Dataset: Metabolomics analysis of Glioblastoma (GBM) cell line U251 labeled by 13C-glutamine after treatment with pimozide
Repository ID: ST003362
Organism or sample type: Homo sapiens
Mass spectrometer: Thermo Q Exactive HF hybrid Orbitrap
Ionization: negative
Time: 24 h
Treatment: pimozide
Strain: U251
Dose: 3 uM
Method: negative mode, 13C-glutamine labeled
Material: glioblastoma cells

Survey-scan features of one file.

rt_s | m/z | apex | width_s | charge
107 | 161.842 | 2.9e5 | 6 | -
107 | 268.801 | 2.0e5 | 5 | -
107 | 154.919 | 1.7e5 | 19 | -
107 | 257.819 | 1.7e5 | 5 | -
107 | 248.960 | 2.3e5 | 29 | -
111 | 248.978 | 1.2e6 | 5 | -
111 | 252.992 | 7.3e5 | 5 | -
111 | 176.056 | 4.6e5 | 5 | -
111 | 251.988 | 2.5e5 | 5 | -
111 | 206.002 | 1.9e5 | 31 | -
111 | 177.023 | 2.0e5 | 4 | -
111 | 259.007 | 3.3e5 | 6 | -
111 | 253.996 | 2.8e5 | 5 | -
111 | 113.015 | 2.3e5 | 5 | -
111 | 272.956 | 1.9e5 | 5 | -
111 | 270.960 | 5.5e5 | 5 | -
111 | 173.009 | 3.3e5 | 5 | -
111 | 280.988 | 1.9e5 | 5 | -
112 | 115.022 | 1.1e6 | 5 | 1
112 | 114.019 | 8.6e5 | 5 | -
112 | 250.973 | 3.2e5 | 5 | -
112 | 217.015 | 3.2e5 | 5 | -
112 | 213.002 | 2.8e5 | 5 | -
112 | 254.988 | 2.5e5 | 5 | -
112 | 112.012 | 1.7e5 | 4 | -
112 | 285.002 | 1.7e5 | 5 | -
112 | 274.973 | 3.7e5 | 5 | -
112 | 198.040 | 2.2e5 | 5 | -
112 | 263.020 | 2.1e5 | 5 | -
117 | 252.880 | 2.0e5 | 18 | -
117 | 322.044 | 1.7e5 | 27 | -
119 | 166.833 | 4.5e5 | 28 | -
119 | 158.847 | 8.6e5 | 28 | -
119 | 213.889 | 4.5e5 | 13 | -
119 | 69.009 | 3.0e5 | 163 | -
119 | 215.886 | 2.9e5 | 12 | -
120 | 187.042 | 2.7e5 | 13 | -
120 | 127.870 | 2.5e5 | 14 | -
120 | 180.900 | 1.9e5 | 106 | -
121 | 193.815 | 3.1e5 | 25 | -
121 | 161.842 | 3.2e5 | 19 | -
121 | 201.802 | 6.7e5 | 25 | -
121 | 125.873 | 3.5e5 | 16 | -
121 | 628.056 | 3.3e5 | 32 | -
121 | 607.076 | 3.1e5 | 41 | -
129 | 311.051 | 2.4e5 | 8 | -
129 | 271.057 | 2.1e5 | 7 | 1
129 | 126.936 | 1.9e5 | 16 | -
132 | 289.067 | 1.1e6 | 7 | 1
132 | 279.040 | 1.9e5 | 1 | -
132 | 159.103 | 1.9e5 | 1 | -
132 | 187.134 | 1.7e5 | 1 | -
132 | 253.082 | 1.5e6 | 1 | 1
132 | 211.097 | 1.7e5 | 1 | -
132 | 129.056 | 2.7e5 | 2 | -
132 | 185.082 | 2.3e5 | 1 | -
133 | 255.066 | 1.7e5 | 1 | -
133 | 187.097 | 2.2e5 | 1 | -
133 | 207.837 | 2.9e5 | 34 | -
133 | 173.118 | 2.2e5 | 2 | -
134 | 121.029 | 4.0e5 | 10 | -
134 | 257.819 | 3.9e5 | 19 | -
134 | 255.822 | 3.9e5 | 32 | -
134 | 178.054 | 1.8e5 | 18 | -
135 | 278.152 | 5.1e5 | 2 | 1
135 | 205.839 | 3.0e5 | 33 | -
135 | 310.163 | 1.7e5 | 2 | -
135 | 206.067 | 2.0e5 | 25 | -
137 | 127.001 | 6.2e5 | 11 | -
138 | 75.009 | 5.0e5 | 62 | -
141 | 295.890 | 3.9e5 | 7 | 1
141 | 191.012 | 3.7e5 | 5 | -
142 | 293.893 | 4.0e5 | 8 | -
142 | 169.029 | 2.7e5 | 8 | -
142 | 201.039 | 4.3e5 | 7 | -
142 | 132.049 | 3.3e5 | 7 | -
143 | 131.045 | 1.8e5 | 7 | -
143 | 228.160 | 4.4e5 | 3 | 1
143 | 138.020 | 7.0e5 | 1 | 1
143 | 159.103 | 4.7e5 | 1 | 1
143 | 131.071 | 2.9e5 | 1 | -
143 | 157.050 | 2.9e5 | 1 | -
143 | 145.087 | 5.6e5 | 1 | 1
144 | 214.145 | 1.4e6 | 1 | 1
145 | 166.015 | 3.5e5 | 2 | -
145 | 113.003 | 2.5e5 | 75 | -
145 | 228.993 | 1.7e5 | 14 | -
146 | 177.040 | 9.8e5 | 5 | -
146 | 117.056 | 3.4e5 | 3 | -
147 | 253.040 | 2.3e5 | 9 | -
147 | 248.023 | 1.9e5 | 10 | -
147 | 231.062 | 2.6e5 | 19 | 1
148 | 132.030 | 1.7e5 | 8 | -
149 | 176.019 | 3.8e5 | 6 | -
149 | 177.022 | 1.1e6 | 6 | -
149 | 129.019 | 8.3e5 | 10 | -
149 | 178.026 | 5.4e5 | 6 | -
149 | 133.033 | 4.4e5 | 6 | -
149 | 173.009 | 1.6e6 | 6 | 1
151 | 349.048 | 1.7e5 | 14 | -
